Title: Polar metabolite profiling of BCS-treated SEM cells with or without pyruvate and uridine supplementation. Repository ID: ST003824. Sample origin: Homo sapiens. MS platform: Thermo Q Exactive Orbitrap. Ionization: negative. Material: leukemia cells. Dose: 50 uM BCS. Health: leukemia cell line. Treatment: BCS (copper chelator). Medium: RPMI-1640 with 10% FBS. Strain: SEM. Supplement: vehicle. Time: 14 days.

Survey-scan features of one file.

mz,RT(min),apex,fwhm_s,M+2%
257.981,0.12,7.9e4,3,-
166.054,0.24,4.7e5,11,-
117.019,0.43,3.5e5,19,-
166.054,0.60,4.5e5,14,-
135.030,0.67,4.7e5,34,-
166.054,0.72,4.7e5,31,-
116.928,0.72,2.7e5,82,-
195.906,0.77,6.7e4,75,-
93.019,0.81,6.6e4,53,-
194.906,1.00,4.1e5,76,-
135.030,1.00,4.1e5,41,-
272.883,1.06,1.4e5,73,-
93.019,1.19,5.9e4,27,-
166.054,1.32,4.8e5,13,-
865.508,1.68,3.8e5,8,-
867.523,1.68,2.9e5,8,-
819.522,1.68,2.2e5,8,-
869.538,1.68,1.7e5,8,-
821.537,1.68,1.3e5,6,-
841.509,1.68,6.4e4,6,-
647.249,1.70,1.2e5,6,-
581.372,1.70,8.6e4,6,-
675.283,1.70,7.8e4,6,-
595.386,1.70,6.3e4,5,-
747.521,1.71,1.0e6,7,-
534.301,1.71,2.9e5,6,-
773.538,1.71,1.9e5,7,-
745.505,1.71,1.3e5,7,-
328.148,1.71,8.8e4,4,-
392.762,1.71,7.4e4,3,-
480.224,1.71,7.2e4,3,-
645.234,1.71,6.9e4,6,-
465.305,1.73,3.2e5,5,-
619.219,1.73,1.1e5,6,-
273.127,1.73,8.3e4,6,-
484.305,1.73,1.2e6,6,-
836.551,1.73,1.1e6,7,-
834.532,1.73,1.1e6,7,-
810.533,1.73,1.0e6,7,-
838.567,1.73,9.0e5,9,17
812.548,1.73,5.2e5,7,28
98.398,1.73,5.1e5,7,-
775.555,1.73,4.9e5,7,-
393.769,1.73,4.0e5,8,-
913.584,1.73,2.6e5,6,-
98.509,1.73,2.5e5,6,-
911.570,1.73,2.3e5,6,-
456.274,1.73,2.1e5,6,-
473.282,1.73,2.0e5,6,-
859.536,1.73,1.7e5,6,-
98.396,1.73,1.7e5,6,-
379.753,1.73,1.3e5,3,-
594.380,1.73,1.0e5,6,-
353.200,1.73,9.2e4,3,-
719.490,1.73,7.9e4,6,-
404.761,1.73,7.3e4,3,-
367.358,1.73,6.3e4,3,-
418.775,1.73,6.3e4,3,-
524.251,1.73,5.9e4,3,-
321.211,1.73,5.9e4,4,-
626.273,1.75,6.9e5,6,-
434.309,1.75,5.8e5,7,-
353.216,1.75,1.9e5,5,-
417.768,1.75,1.0e5,4,-
786.534,1.76,1.0e6,9,-
760.518,1.76,9.3e5,7,-
861.556,1.76,4.4e5,9,-
863.570,1.76,4.1e5,9,-
857.524,1.76,3.6e5,7,-
774.536,1.76,3.2e5,7,-
280.983,1.76,9.9e4,3,-
337.311,1.76,7.6e4,4,-
344.979,1.77,8.1e4,4,-
750.550,1.78,1.4e6,12,-
722.516,1.78,1.1e6,12,-
265.148,1.78,1.1e6,7,-
183.011,1.78,1.1e6,9,-
749.193,1.78,9.9e5,6,-
281.248,1.78,9.4e5,10,-
748.533,1.78,7.8e5,13,-
328.286,1.78,5.6e5,7,-
323.169,1.78,5.0e5,7,-
282.280,1.78,5.0e5,6,-
738.511,1.78,2.9e5,4,-
298.943,1.78,2.2e5,4,-
388.156,1.78,1.8e5,12,-
740.526,1.78,1.7e5,9,-
79.956,1.78,1.3e5,6,-
536.503,1.80,3.4e5,6,-
438.991,1.80,2.3e5,6,-
254.249,1.80,1.4e5,4,-
764.529,1.80,1.3e6,9,-
735.175,1.80,1.2e6,9,-
742.542,1.80,8.8e5,19,-
295.137,1.80,4.4e5,8,-
394.007,1.80,3.0e5,7,-
378.804,1.80,2.6e5,3,-
309.153,1.82,5.1e5,8,-
257.990,1.82,4.6e5,9,-
337.012,1.82,3.9e5,8,-
229.986,1.82,2.4e5,5,-
263.128,1.82,1.7e5,5,-
275.979,1.83,9.9e5,10,-
447.135,1.83,9.6e5,9,-
305.019,1.83,8.7e5,9,-
168.966,1.83,6.2e5,9,-
871.596,1.83,4.6e5,18,-
225.010,1.83,4.3e5,7,-
117.019,1.83,4.1e5,68,-
716.526,1.83,3.7e5,22,-
94.226,1.83,3.5e5,6,-
844.575,1.83,3.5e5,16,-
325.148,1.83,3.0e5,6,-
485.991,1.83,2.7e5,10,-
327.163,1.83,2.6e5,9,-
154.962,1.83,2.5e5,10,-
279.161,1.83,2.5e5,10,-
289.979,1.83,2.3e5,4,-
275.013,1.83,2.1e5,6,-
228.205,1.83,1.5e5,9,-
363.978,1.85,3.8e5,9,-
288.015,1.85,2.4e5,8,-
316.011,1.85,2.0e5,12,-
224.002,1.85,1.3e6,6,-
391.024,1.85,1.3e6,9,-
868.577,1.85,9.7e5,13,-
259.984,1.85,9.1e5,9,-
151.981,1.85,8.2e5,9,-
290.990,1.85,7.5e5,8,-
420.033,1.85,7.0e5,10,-
94.753,1.85,6.7e5,9,-
185.969,1.85,6.0e5,13,-
179.017,1.85,6.0e5,7,-
105.751,1.85,5.8e5,10,-
241.217,1.85,4.3e5,9,-
269.248,1.85,4.1e5,9,-
150.014,1.85,3.6e5,10,-
341.061,1.85,3.4e5,6,-
289.024,1.85,3.3e5,7,-
165.019,1.85,2.7e5,6,-
277.145,1.85,2.5e5,10,-
135.986,1.85,2.5e5,9,-
739.513,1.85,2.2e5,9,-
341.180,1.85,2.1e5,7,-
297.243,1.85,2.0e5,9,-
253.217,1.85,1.8e5,8,-
257.175,1.85,1.4e5,10,-
382.999,1.87,5.7e5,10,-
318.998,1.87,5.2e5,10,-
239.129,1.87,5.0e5,5,-
423.228,1.87,4.4e5,11,-
277.181,1.87,2.1e5,8,-
506.977,1.87,1.9e5,7,-
294.117,1.87,1.6e5,11,-
227.202,1.88,1.3e6,8,-
798.253,1.88,1.3e6,9,-
792.543,1.88,1.1e6,13,-
818.559,1.88,9.9e5,13,-
842.562,1.88,8.9e5,12,-
870.592,1.88,8.3e5,19,-
122.991,1.88,6.1e5,9,-
123.999,1.88,5.9e5,10,-
849.612,1.88,4.6e5,30,-
410.978,1.88,4.3e5,10,-
226.008,1.88,4.2e5,6,-
229.017,1.88,3.5e5,8,-
223.028,1.88,3.3e5,11,-
338.106,1.88,3.3e5,8,-
745.560,1.88,3.1e5,40,-
108.003,1.88,2.8e5,12,-
473.074,1.88,1.9e5,6,-
806.559,1.88,1.8e5,15,-
386.074,1.88,1.8e5,6,-
251.096,1.88,1.7e5,3,-
393.022,1.90,7.1e5,9,-
248.080,1.90,2.9e5,10,-
336.327,1.90,1.5e5,80,-
212.002,1.90,7.4e5,10,-
409.984,1.90,4.4e5,7,-
153.992,1.90,4.0e5,6,-
822.583,1.90,3.5e5,30,-
269.212,1.90,2.6e5,10,-
395.165,1.90,1.6e5,5,-
804.581,1.90,1.3e5,10,-
282.252,1.90,1.0e5,3,-
456.972,1.92,9.9e5,10,-
332.974,1.92,2.4e5,10,-
199.170,1.92,1.2e6,12,-
213.186,1.92,3.0e5,12,-
271.228,1.92,2.9e5,11,-
249.150,1.92,2.4e5,10,-
241.181,1.92,1.8e5,3,-
388.061,1.92,1.7e5,6,-
247.170,1.92,1.6e5,3,-
235.170,1.92,1.2e5,15,-
385.179,1.92,8.7e4,3,-
226.108,1.92,8.5e4,4,-
243.196,1.92,8.4e4,8,-
239.060,1.94,4.2e5,10,-
354.101,1.94,3.3e5,6,-
